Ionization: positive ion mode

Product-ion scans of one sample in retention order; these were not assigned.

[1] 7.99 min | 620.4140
620.4107 100
540.0053 33
477.9881 16
393.9738 16
558.0165 15
455.9890 12
475.9967 11
331.9533 10
351.9603 10
247.9331 10
245.9380 8
413.9763 8
287.9472 8
289.9430 8
246.9199 8
290.9273 8
269.9368 8
248.9166 6
267.9427 6
177.1107 5
617.4528 5
415.9701 5
274.9366 5
243.9382 5
133.0880 5
291.9408 4
329.9580 4
288.9329 4

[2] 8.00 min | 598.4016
598.3983 100
177.1113 7
133.0851 5
89.0587 4
243.1552 3
155.0973 3
595.9252 3
596.4135 2
199.1225 2
134.0899 1
221.1371 1
351.2039 1
87.0450 1
587.4127 1
144.0762 1
210.1128 1
266.1651 1
156.1076 1
142.0930 1
444.9170 1
557.3419 1
596.6975 1
80.0534 1
377.2138 1
475.6673 1
127.1460 1
596.3575 1
117.0919 1

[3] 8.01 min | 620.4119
620.4103 100
540.0051 18
477.9891 10
558.0154 9
245.9384 8
393.9694 7
331.9547 7
413.9772 7
455.9877 6
475.9922 6
269.9356 5
415.9726 5
351.9612 4
289.9437 4
247.9337 4
243.9426 4
329.9558 4
309.9523 3
287.9514 3
618.4323 3
285.9525 3
133.0845 3
267.9443 3
617.9314 3
212.9152 3
541.0090 2
246.9218 2
349.9629 2

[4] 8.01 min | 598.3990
598.3979 100
89.0573 5
177.1125 4
133.0835 3
596.4178 2
221.1358 2
587.9111 1
155.0991 1
253.2886 1
595.9221 1
144.0758 1
199.1286 1
123.0465 1
265.1671 1
439.2514 1
534.1505 1
102.0675 1
298.1701 1
80.0544 1
276.1919 1
305.0904 1
305.1565 1

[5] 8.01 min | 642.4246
642.4251 100
639.9424 5
640.4461 4
133.0847 3
631.9378 3
89.0587 2
177.1115 1
102.0691 1
358.2655 1
598.3947 1
254.1452 1
640.5634 1
171.0134 1
265.1729 1
243.1602 1
356.7818 1
475.1700 1
371.2221 1
122.0612 1
188.1028 1
243.1398 1
505.2828 1
155.1024 1
613.1675 1
632.9457 1
166.0881 1
638.6313 1
85.1011 1

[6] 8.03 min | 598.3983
598.3983 100
177.1122 3
595.9189 3
133.0847 3
89.0601 2
596.4162 2
587.9045 2
155.0999 1
587.4107 1
221.1392 1
199.1254 1
124.0817 1
385.3652 1
210.1186 1
588.9026 1
596.6932 1
588.4183 1
588.3831 1
595.3861 1
380.2823 1
169.1965 1

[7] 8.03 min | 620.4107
620.4111 100
540.0059 36
393.9690 19
558.0160 15
475.9926 14
245.9374 12
331.9540 12
247.9334 12
477.9901 11
413.9753 11
287.9485 11
289.9437 10
329.9585 10
243.9410 9
246.9218 8
455.9891 8
290.9281 8
269.9381 7
351.9594 7
309.9542 7
274.9316 6
254.9279 6
541.0065 6
349.9650 5
311.9516 5
212.9158 5
267.9391 4
285.9521 4

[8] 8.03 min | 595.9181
89.0576 100
133.0861 95
311.2945 88
166.0881 69
87.0453 54
588.4050 54
97.1058 49
579.4427 46
569.3273 45
479.3299 41
543.8953 41
221.1387 40
587.9058 38
185.1090 37
222.1472 37
287.1847 37
188.1033 36
380.7900 36
421.2327 36
461.7688 36
314.2330 35
566.0473 35
102.0642 34
461.2776 34
478.0834 34
587.3976 34
593.5318 34
319.2524 32

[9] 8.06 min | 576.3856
576.3846 100
89.0585 4
574.4086 2
177.1100 2
133.0845 2
221.1352 1
573.4495 1
569.2748 1
166.0902 1
314.7503 1
337.2624 1
188.1003 1
573.4098 1
115.0724 1
565.9047 1
573.8502 1
556.0759 1
199.1254 1
298.1665 1
574.2533 1
146.0928 1
493.2953 1
565.3925 1
131.0724 1
320.1756 1
233.1606 1
398.2646 1
426.3696 1

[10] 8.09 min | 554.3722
554.3721 100
89.0595 3
133.0866 3
552.3904 2
551.3886 1
254.1435 1
199.1258 1
186.1165 1
543.3929 1
177.1099 1
213.1616 1
221.1399 1
243.1536 1
358.2710 1
404.2049 1
155.0974 1
124.0808 1
417.2466 1
176.9738 1
387.1357 1
551.8896 1
97.1045 1
358.7649 1
385.3759 1
387.7852 1
418.2263 1
551.6801 1
232.1330 1

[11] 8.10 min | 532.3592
532.3579 100
133.0847 7
89.0595 6
188.1017 4
177.1100 3
521.8706 3
232.1336 2
146.0938 1
265.1825 1
243.1564 1
513.4299 1
521.3616 1
530.4133 1
439.2388 1
500.5273 1
529.4218 1
341.3422 1
161.0074 1
254.1438 1
262.8636 1
276.1646 1
512.3849 1
529.4504 1
155.1003 1
377.2422 1
91.0764 1
80.0560 1
102.0560 1

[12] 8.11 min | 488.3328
488.3339 100
133.0860 8
177.1098 6
89.0585 5
351.1955 3
178.1272 3
299.1313 2
445.0094 2
362.2260 2
232.1276 2
360.7100 2
303.2522 2
124.0802 2
326.3018 2
486.3731 2
464.7048 1
254.1440 1
486.2792 1
188.1044 1
317.0837 1
377.2108 1
451.3565 1

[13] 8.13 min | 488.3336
488.3318 100
133.0843 2
190.1196 2
155.1012 2
146.0920 2
97.1020 1
447.1061 1
319.7290 1
351.1995 1
265.1595 1
221.1432 1
199.1266 1
127.1498 1
205.1004 1
298.9593 1
485.3648 1
486.3677 1
87.0414 1
123.0410 1
215.0322 1
333.2441 1
477.8433 1
134.0868 1
243.1251 1
425.3643 1
99.1164 1
420.7736 1
131.0701 1

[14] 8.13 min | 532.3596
532.3596 100
530.3993 3
111.0697 3
144.0738 3
336.2559 3
530.3552 3
501.3580 3
399.7593 2
85.0995 2
283.1717 2
529.8735 2
391.2851 2
529.2753 2
529.3299 2
297.3171 2
521.3647 2
123.0435 2
305.9669 2
472.7051 2
529.3963 2
95.0885 2
441.2001 2
233.1494 1
257.1952 1
380.2817 1

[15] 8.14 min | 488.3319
488.3325 100
177.1128 2
234.1176 2
89.0589 2
273.0632 2
232.1318 2
485.8579 2
80.0523 2
133.0850 2
155.0984 2
144.0773 2
163.1239 1
233.1275 1
267.1927 1
221.1440 1
265.1636 1
477.3438 1
83.0854 1
283.2622 1
485.3642 1
276.1454 1
442.9083 1
451.2061 1
231.0960 1
428.9794 1
447.9038 1
485.2715 1
228.9997 1

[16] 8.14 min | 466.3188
466.3203 100
89.0635 8
186.1209 6
177.1175 4
396.2477 4
419.1648 4
113.0609 4
367.0420 4
133.0844 4
135.0833 4
141.1636 3
372.8074 3
205.0840 3
464.2722 3
262.8302 3
310.2075 3

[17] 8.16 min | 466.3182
466.3199 100
102.0670 6
439.8068 4
456.3296 4
124.0830 4
178.1263 4
464.4451 4
310.3500 3
252.9652 3
371.2358 3
144.0751 3
420.0690 3
146.0937 3
177.1162 3
189.1095 3
426.9714 3
133.0951 3
80.9477 2
350.8630 2
459.2676 2
433.2397 2

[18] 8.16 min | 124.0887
124.0877 100
83.0611 12
116.9522 5
84.0527 4

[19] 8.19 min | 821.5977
821.5977 100
818.5539 2
184.8899 2
293.2119 2
649.4365 2
806.8566 2
819.5560 2
694.4253 2
452.8572 1
737.9316 1
484.9903 1
580.7070 1
644.0044 1
734.4578 1
690.7879 1
816.9844 1
184.0727 1
166.1298 1
815.7443 1
242.8499 1
479.3371 1

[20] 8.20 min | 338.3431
338.3465 100
321.3175 36
80.9494 18
296.3225 18
181.1579 14
191.1856 13
97.0980 12
111.1107 11
114.0934 10
184.1842 10
280.2681 10
300.8373 10
139.0891 9
268.2584 9
126.1032 8
270.9725 8
282.2814 8
179.0545 8
282.1463 8
149.1328 8
205.1926 8
303.3099 7
163.1502 7
86.0607 7
152.0957 7
95.0833 6
227.2105 6
128.1467 6

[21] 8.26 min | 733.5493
733.5444 100
730.4664 3
231.0112 2
190.8966 2
603.5484 2
101.0947 2
350.2426 2
710.9507 2
267.1347 2
713.4886 2
153.0663 2
195.1511 2
365.0142 2
527.7479 1
663.4210 1
730.9935 1
341.2202 1
431.2407 1
453.2552 1
725.1521 1
730.5485 1
233.1712 1

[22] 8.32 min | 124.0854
124.0862 100
83.0588 3
115.9658 2

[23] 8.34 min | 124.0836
124.0867 100
83.9128 4
107.0573 2

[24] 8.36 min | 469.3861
469.3900 100
162.9039 8
151.1491 6
247.1702 4
467.2692 4
131.0808 3
213.8868 3
229.1618 3
413.2094 3
449.2232 3
385.7338 3
184.8966 3

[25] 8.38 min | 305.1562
305.1567 100
289.1754 10
116.9570 7
234.0286 6
303.1553 5
246.1554 5
289.2173 5
301.2499 5
185.1292 4
138.9038 4
215.0999 4

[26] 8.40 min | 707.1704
707.1689 100
372.0968 9
288.0060 6
369.2538 6
189.0479 6
513.3642 5
357.0502 5
705.5938 5
225.0420 4
705.0477 4
241.1225 4
368.3169 4
392.9864 4
461.2657 4
225.0596 4
286.0098 4
299.0571 4
374.0923 4
467.3088 4
504.6685 4
285.0207 4
559.2714 4
205.0229 3
224.0626 3
228.0468 3
239.0907 3
284.0374 3
400.7380 3

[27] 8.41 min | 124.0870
124.0870 100
83.0597 12

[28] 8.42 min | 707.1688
707.1683 100
373.0975 10
131.1024 6
409.3350 4
356.0719 4
433.0968 4
179.1070 4
355.0741 4
244.0945 4
430.0881 4
110.1053 3
683.1253 3
173.0778 3
432.0836 3
117.0934 3
239.0798 3
347.1017 3
295.1299 3
343.0080 3
446.1246 3
87.0410 3
225.0423 3
705.4236 3
423.2018 3
429.0775 3
589.9036 3
358.0498 2
521.1345 2

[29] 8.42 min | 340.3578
340.3590 100
338.3501 4
111.1177 3
292.9278 3
338.3161 3
321.3147 3
300.1637 3
99.0010 3
283.2761 3
321.8223 3
95.0873 3
139.1104 2
143.1338 2
184.1508 2
338.1933 2
207.1737 2

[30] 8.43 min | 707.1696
707.1686 100
373.0992 9
407.3773 6
357.0663 6
429.0792 5
490.7158 5
359.0260 4
699.7259 4
564.5372 4
300.0674 4
193.0802 4
153.0650 4
259.9636 4
326.9825 4
494.8980 4
410.3471 3
362.0352 3
423.3686 3
479.3177 3
244.8415 3
356.0889 3
286.8332 3
300.9742 3
371.0934 3
622.9718 3
645.0264 3
312.2353 3
443.3278 3

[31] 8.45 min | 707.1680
707.1656 100
373.0929 9
374.1249 6
540.9279 6
222.0817 6
394.2955 5
285.0442 5
645.9929 5
540.8134 5
203.1871 4
304.8246 4
705.4330 4
275.9451 4
355.0658 4
287.0110 4
357.0667 4
369.7757 4
208.0272 4
564.2673 4
483.2356 4
284.8124 3
217.1047 3
357.1385 3
538.7051 3
621.4588 3
705.2627 3
168.0528 3
287.9970 3

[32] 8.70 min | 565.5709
565.5693 100
282.2803 49
310.3135 31
327.3358 13
299.3047 12
311.3147 7
283.2833 6
300.3106 6
281.2982 5
284.2843 4
380.2490 4
235.0645 4
328.3353 4
267.1815 3
137.1299 3
193.0290 3
305.8783 3
529.4074 3
398.0289 3
563.4582 3
437.8438 3
169.0242 3
379.2825 3
208.9063 2
353.0692 2
523.2797 2
309.3079 2
373.1613 2

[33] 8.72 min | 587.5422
558.0099 100
80.9483 74
248.8611 55
190.9092 48
179.0717 43
191.9004 43
562.3745 43
137.1321 42
166.1312 42
310.1279 40
310.3021 40
416.9697 40
585.9979 40
476.9978 38
546.7594 37
266.8754 34
448.9779 34
290.0131 32
475.9935 31
167.9996 29
503.0220 29
585.3669 29
401.2171 28
237.1339 26
332.9207 26
336.7786 26
571.1246 26
585.4240 26

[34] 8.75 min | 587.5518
587.5512 100
586.0469 28
558.0178 17
584.5331 7
165.1703 7
248.8586 7
417.3162 7
160.9776 6
503.1328 6
207.1207 5
424.9904 5
209.1277 5
190.9071 5
243.8459 5
555.3789 5
585.3115 5
90.9732 4
274.1950 4
191.0362 4
208.9137 4
473.4379 4
182.9502 4
443.2664 4
269.9764 3
369.6871 3
417.1598 3
585.4338 3
254.7998 3

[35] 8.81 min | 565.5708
565.5662 100
310.3120 99
282.2802 98
281.2967 28
311.3240 22
283.2809 22
299.3041 19
309.3217 17
327.3222 8
327.3419 7
300.3291 6
108.0877 6
284.2733 5
300.3114 5
441.2076 4

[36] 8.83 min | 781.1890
781.1837 100
355.0798 7
357.0559 6
173.0751 6
115.9650 6
150.0403 6
198.9283 6
430.0832 6
244.9541 6
284.8198 6
274.1147 5
779.5160 5
354.8883 5
736.8428 5
201.0890 5
275.1189 5
300.0681 5
469.1953 5
665.6645 5
740.1374 5
107.9644 5
223.0660 5
237.9925 5
286.2163 5
302.0627 5
345.9704 5
420.7909 5
446.1535 5

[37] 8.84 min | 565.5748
310.3108 100
282.2784 93
309.3271 22
311.3118 17
327.3365 16
299.3073 14
283.2813 13
328.3404 9
284.2785 6
253.1411 5
281.2948 5

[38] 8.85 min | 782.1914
782.1805 100
394.2425 11
179.0532 9
779.2683 9
284.8154 9
570.8929 9
159.0872 8
195.0961 8
357.0662 8
464.7343 8
522.1315 8
371.1064 7
446.7026 7
429.1027 7
153.0297 6
458.3972 6
778.2867 6
590.3406 6
263.0804 6
284.7866 6
342.8133 6
442.7071 6
544.6376 6
586.2321 6
221.0776 6
609.4908 6
190.8952 5
358.0712 5

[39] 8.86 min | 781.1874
781.1863 100
301.0636 7
299.0571 6
446.1249 5
777.6752 5
225.0416 5
184.8983 4
614.9573 4
101.0577 4
153.0665 4
323.0775 4
219.0614 4
445.1278 4
359.0412 3
369.7551 3
231.1426 3
247.1732 3
317.1010 3
255.0558 3
277.1103 3
707.3431 3
773.0443 3
284.8152 3
734.7849 3
177.0414 3
446.9726 3
451.0464 3
609.2739 3

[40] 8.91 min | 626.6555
623.0318 100
624.0308 34
245.9379 10
625.0317 7
541.0022 7
287.9541 7
394.9739 6
331.9488 5
559.0187 5
393.9749 5
476.9914 5
352.9449 4

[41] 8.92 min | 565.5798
282.2806 100
310.3104 69
311.3144 22
327.3330 19
281.2975 19
299.3081 17
283.2831 15
309.3347 12
325.2788 7
284.2920 6
346.1187 5
300.3007 5
107.9725 5
184.8891 5
312.3148 4
125.1398 4
522.6172 4
563.2839 4

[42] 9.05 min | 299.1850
299.1825 100
281.1591 9
197.0720 7
233.9025 7
129.9895 7
184.8889 7
132.9730 6
256.2724 6
285.0328 6
297.2260 5
130.0680 5

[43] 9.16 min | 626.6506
623.0291 100
624.0363 36
190.9000 12
625.0371 8
559.0269 5
541.0125 5
394.9768 5
622.0314 5
245.9405 5
414.9778 4

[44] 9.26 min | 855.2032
855.2057 100
190.9003 11
286.0048 8
356.0763 8
371.1108 7
242.0674 7
359.0228 6
355.0676 6
484.9319 6
785.9231 5
445.1145 5
285.0099 5
298.0890 5
516.9641 5
75.0510 5
197.0776 4
225.0431 4
251.1149 4
301.0588 4
447.1132 4
357.0567 4
201.0222 4
545.1473 4
375.0976 4
376.8068 4
394.8573 4
620.6353 4
704.9578 4

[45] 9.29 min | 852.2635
445.1194 100
355.0730 87
225.0411 77
372.1024 61
371.1038 57
503.1146 54
359.0330 53
281.0577 42
356.0700 41
486.0729 35
132.9783 30
283.0321 30
209.0099 29
226.0385 29
240.0996 29
282.0563 29
373.0975 29
403.9991 29
441.9377 29
191.9061 28
225.0686 28
201.1709 27
223.0667 27
299.0609 27
301.0499 27
418.0269 27
516.6686 27
684.7609 27

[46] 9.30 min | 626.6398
623.0314 100
624.0327 48
541.0108 29
245.9364 12
190.9028 9
623.0985 6
542.0124 6
559.0182 6
289.9439 6
393.9736 6
243.9353 5
625.0393 5
253.9258 5
478.9948 5
477.9991 5
271.9386 5
274.9400 5
267.9471 4
229.9133 4
622.9535 4
624.3836 4
521.0034 4

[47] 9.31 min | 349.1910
185.8866 100
347.3589 95
347.1642 72
315.1746 69
183.1010 56
169.0761 54
218.0867 54
347.2157 44
175.0744 41
200.9702 41

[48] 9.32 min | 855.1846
285.0134 100
223.0654 86
373.1022 84
355.0629 74
394.9833 71
397.2103 60
504.0861 57
470.9012 52
240.0871 48
570.3958 47
342.7733 43
351.2570 43
359.8229 43
374.1177 41
197.0179 40
445.0919 40
543.0033 40
325.9953 36
356.0684 36
163.9208 34
281.0474 34
358.6976 34
466.9774 34
548.6492 34
147.0538 33
173.0776 33
284.8137 33
300.0577 33

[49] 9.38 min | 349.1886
180.8720 100
281.1792 55
151.0923 50
309.0026 43

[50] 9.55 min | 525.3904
190.9013 100
525.3884 56
208.9124 41
192.8995 17
309.8502 8
180.8762 7
203.0661 6
291.1255 6
376.8540 6
219.0399 6
399.1168 6
523.3014 5
109.0859 5
181.0825 5
372.0842 5
189.9424 5
358.9187 5
390.3309 5
155.9403 5
190.0534 4
305.9041 4

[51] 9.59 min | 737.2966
569.3801 100
570.3815 68
571.3857 17
457.2586 9
469.0547 9
459.1426 8
502.9798 7
190.9026 6
238.1419 6
361.2330 6
397.0272 6
585.4543 6
243.0317 5
441.3309 5
498.4289 5
705.4778 5
253.1404 5
304.9672 5
356.8462 5
571.0703 5
693.0558 5
107.9680 5
553.8687 5
208.0700 5
237.1106 5
429.2837 5
649.0253 5
711.0331 5
